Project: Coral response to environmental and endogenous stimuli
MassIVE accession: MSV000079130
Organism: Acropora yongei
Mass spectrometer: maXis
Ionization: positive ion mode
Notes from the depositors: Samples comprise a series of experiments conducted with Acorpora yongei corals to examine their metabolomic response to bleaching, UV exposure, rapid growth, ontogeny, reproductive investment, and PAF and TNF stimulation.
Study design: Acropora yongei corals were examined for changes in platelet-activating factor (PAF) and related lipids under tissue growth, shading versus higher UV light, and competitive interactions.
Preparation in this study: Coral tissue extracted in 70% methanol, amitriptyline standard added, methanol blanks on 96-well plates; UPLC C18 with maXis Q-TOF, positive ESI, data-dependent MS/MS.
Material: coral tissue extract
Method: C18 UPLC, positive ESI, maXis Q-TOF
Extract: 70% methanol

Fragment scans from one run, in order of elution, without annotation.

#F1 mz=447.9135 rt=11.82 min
158.966 98
175.953 21
213.760 26
219.127 26
226.951 100
242.008 23
243.941 66
244.961 19
264.936 18
328.991 21
333.283 20
376.320 23
381.296 50
389.302 26
417.770 23
445.246 20
446.313 37
446.359 21

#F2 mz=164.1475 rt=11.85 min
94.062 5
107.073 5
108.092 4
119.052 5
119.067 5
120.080 33
121.088 15
122.090 8
132.071 8
132.096 5
134.096 76
135.104 100
136.107 21
146.097 9
147.090 4
148.111 27
149.118 30
164.144 24

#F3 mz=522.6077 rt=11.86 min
181.959 62
185.101 74
199.980 78
209.079 62
233.044 69
249.147 82
252.966 56
255.117 60
255.298 57
270.315 53
280.080 61
295.149 65
351.179 55
385.163 100
393.307 56
506.503 58
519.326 55
520.465 77

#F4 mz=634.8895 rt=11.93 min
90.976 5
158.963 19
200.955 7
226.951 100
227.763 4
227.947 4
228.955 6
235.135 4
294.861 4
294.936 23
362.862 6
362.927 5
363.283 5
363.920 4
365.083 6
423.301 6
430.903 4
498.912 4

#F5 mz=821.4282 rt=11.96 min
158.965 26
161.108 18
164.143 10
200.954 11
226.949 20
227.958 11
307.965 13
327.009 11
349.201 12
352.905 13
379.923 11
472.917 10
488.879 13
489.907 10
685.434 100
686.433 61
687.442 23
802.796 13

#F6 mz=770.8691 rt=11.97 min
150.134 7
226.950 100
294.941 26
298.027 7
362.928 35
364.914 6
367.031 6
430.913 37
488.885 6
494.179 6
498.897 11
530.852 7
550.323 6
634.891 10
687.460 7
700.953 7
721.124 6
768.551 6

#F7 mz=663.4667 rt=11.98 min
132.989 15
158.967 25
200.954 18
210.069 14
226.949 34
258.090 15
367.024 16
458.835 15
488.889 28
495.264 53
496.266 25
498.271 15
551.324 100
552.330 44
607.391 64
608.388 42
628.903 16
661.491 19

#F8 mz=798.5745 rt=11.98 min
136.111 100
137.113 20
138.119 9
226.953 21
270.975 8
302.209 9
353.161 8
362.923 14
393.901 7
499.907 8
515.883 8
548.830 7
557.080 8
685.424 11
685.475 10
692.836 13
719.767 8
796.514 8

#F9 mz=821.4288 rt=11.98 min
158.965 21
226.945 34
265.960 24
294.925 20
311.050 18
312.958 15
411.876 16
487.935 16
494.467 17
510.104 20
572.856 16
616.819 15
651.852 16
685.433 100
686.435 44
687.423 20
688.436 26
717.574 20

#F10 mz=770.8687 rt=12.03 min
158.966 23
226.952 100
227.957 9
229.968 7
294.938 36
295.973 7
362.924 35
363.942 7
364.932 12
407.231 6
430.913 35
431.902 7
434.901 8
498.907 12
499.928 10
522.588 6
584.882 6
702.423 7

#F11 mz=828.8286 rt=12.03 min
135.101 18
164.146 19
226.953 100
268.953 20
294.929 29
336.927 25
352.893 62
362.936 28
404.917 28
420.887 61
422.886 47
430.922 24
488.883 26
490.847 21
566.878 19
575.453 18
708.470 21
826.629 20

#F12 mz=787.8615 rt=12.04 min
124.088 20
200.950 17
226.953 27
265.981 22
270.981 18
310.925 16
362.933 33
378.900 17
404.913 17
430.915 25
446.913 22
447.904 100
498.887 26
514.894 19
515.887 26
566.884 27
652.865 20
676.862 26

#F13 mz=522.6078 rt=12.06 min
132.990 100
135.001 65
137.092 85
165.092 94
172.110 81
249.119 88
251.206 68
271.339 78
298.908 65
335.154 87
385.175 78
386.183 81
449.241 66
464.520 56
483.830 96
519.334 57
520.496 66
520.583 62

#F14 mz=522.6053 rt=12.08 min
151.132 83
184.882 69
203.040 86
230.937 73
237.872 90
252.880 58
252.969 69
286.868 54
301.055 100
366.903 83
377.245 71
385.206 56
387.158 63
447.412 86
462.310 71
520.279 56
520.565 81
520.678 49

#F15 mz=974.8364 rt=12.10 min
217.108 14
226.955 34
264.988 13
294.938 13
345.093 13
357.017 13
362.928 14
430.911 100
447.924 16
498.901 45
499.918 13
506.274 16
564.079 14
566.893 45
624.839 13
634.875 54
702.866 49
774.784 12

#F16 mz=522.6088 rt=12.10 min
107.968 88
148.925 76
158.959 100
164.081 93
173.075 86
192.923 64
200.952 75
231.094 81
285.915 93
289.141 81
298.911 81
319.112 85
329.122 98
352.190 92
374.362 83
390.258 70
404.223 83
413.284 68

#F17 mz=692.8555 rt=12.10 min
90.978 13
100.109 13
150.980 13
158.966 29
200.952 29
216.922 44
218.922 19
226.951 100
239.125 13
268.962 13
294.935 28
306.923 13
336.926 21
352.901 18
354.899 13
418.931 12
430.907 12
434.877 12

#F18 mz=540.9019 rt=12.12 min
90.974 11
129.988 20
135.002 10
158.966 26
200.953 100
226.957 40
232.983 12
243.941 14
259.201 10
265.967 10
272.945 10
310.317 11
317.113 12
353.259 12
441.793 12
446.154 13
538.410 13
538.576 13

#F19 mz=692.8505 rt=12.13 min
158.964 16
198.124 15
200.956 69
216.918 22
226.952 100
228.966 20
234.943 22
282.965 20
283.940 16
284.917 16
285.932 16
294.938 36
311.307 22
352.041 17
352.897 23
404.920 18
430.914 29
474.200 16

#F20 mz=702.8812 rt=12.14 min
158.963 7
192.923 4
218.924 7
226.951 100
227.954 6
230.931 4
265.961 5
294.940 15
297.028 4
298.952 4
341.144 4
351.137 6
362.927 15
427.907 5
430.368 5
437.870 4
498.890 6
641.578 4

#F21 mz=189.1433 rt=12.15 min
108.077 9
119.080 13
120.083 9
121.091 13
132.075 12
134.097 100
135.104 8
136.099 10
137.106 9
148.107 10
149.120 74
150.121 20
159.092 11
160.111 22
161.121 13
173.107 19
174.115 20
174.126 13

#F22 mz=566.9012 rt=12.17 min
107.031 7
149.013 6
158.964 60
200.946 6
223.051 7
226.952 100
227.954 12
228.954 6
228.978 6
276.938 5
294.927 5
295.949 5
296.950 5
298.925 5
316.890 4
429.214 5
502.199 5
546.787 5

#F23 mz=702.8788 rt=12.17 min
158.963 21
193.194 6
225.280 5
225.998 5
226.952 100
227.957 10
243.944 5
264.150 5
294.942 17
362.930 39
363.934 10
427.949 7
430.916 16
498.891 7
537.017 5
572.858 5
631.179 6
685.572 5

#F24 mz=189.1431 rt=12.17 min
61.058 9
93.067 13
107.084 9
118.079 6
121.082 9
134.096 100
135.097 7
145.087 13
148.120 9
149.120 41
150.126 8
159.092 8
160.096 9
160.119 12
161.109 9
173.101 9
174.121 13
175.141 10

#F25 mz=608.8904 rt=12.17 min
129.989 10
158.966 30
181.947 9
197.984 9
200.954 100
201.000 10
226.953 37
235.137 11
265.958 11
270.972 10
316.880 10
336.927 19
337.260 9
352.885 8
378.902 10
404.916 10
446.902 19
607.388 9

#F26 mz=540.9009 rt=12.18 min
129.988 13
135.003 24
150.062 14
158.966 20
174.950 12
181.091 16
199.038 14
200.954 100
202.986 15
216.921 14
226.954 20
228.954 15
268.949 16
270.989 12
297.286 13
337.940 12
411.127 11
539.297 12

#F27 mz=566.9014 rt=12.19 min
158.966 84
159.962 4
160.971 4
187.002 7
216.933 8
226.953 100
227.959 4
228.959 10
240.967 4
254.184 4
294.942 10
298.170 4
334.085 4
362.935 4
428.976 5
430.903 4
532.857 7
565.325 4

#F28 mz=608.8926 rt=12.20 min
135.006 11
200.952 100
201.961 11
209.149 13
216.933 13
226.948 14
230.062 12
265.978 11
268.969 13
271.980 11
278.232 13
294.152 13
309.996 12
336.927 21
336.940 22
354.905 11
393.284 19
606.321 11

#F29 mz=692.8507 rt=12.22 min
158.961 31
200.958 35
216.923 51
218.919 29
219.931 17
226.952 100
229.009 17
251.166 16
268.941 25
279.149 16
294.942 34
298.916 16
309.286 17
336.931 23
354.901 16
365.967 21
405.178 16
632.817 17

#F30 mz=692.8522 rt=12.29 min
200.951 24
216.922 36
217.916 9
226.949 100
243.943 15
286.987 9
336.917 11
352.896 10
353.103 12
353.915 11
354.893 14
362.917 20
378.924 11
410.994 13
472.905 21
483.134 10
490.904 12
608.859 11
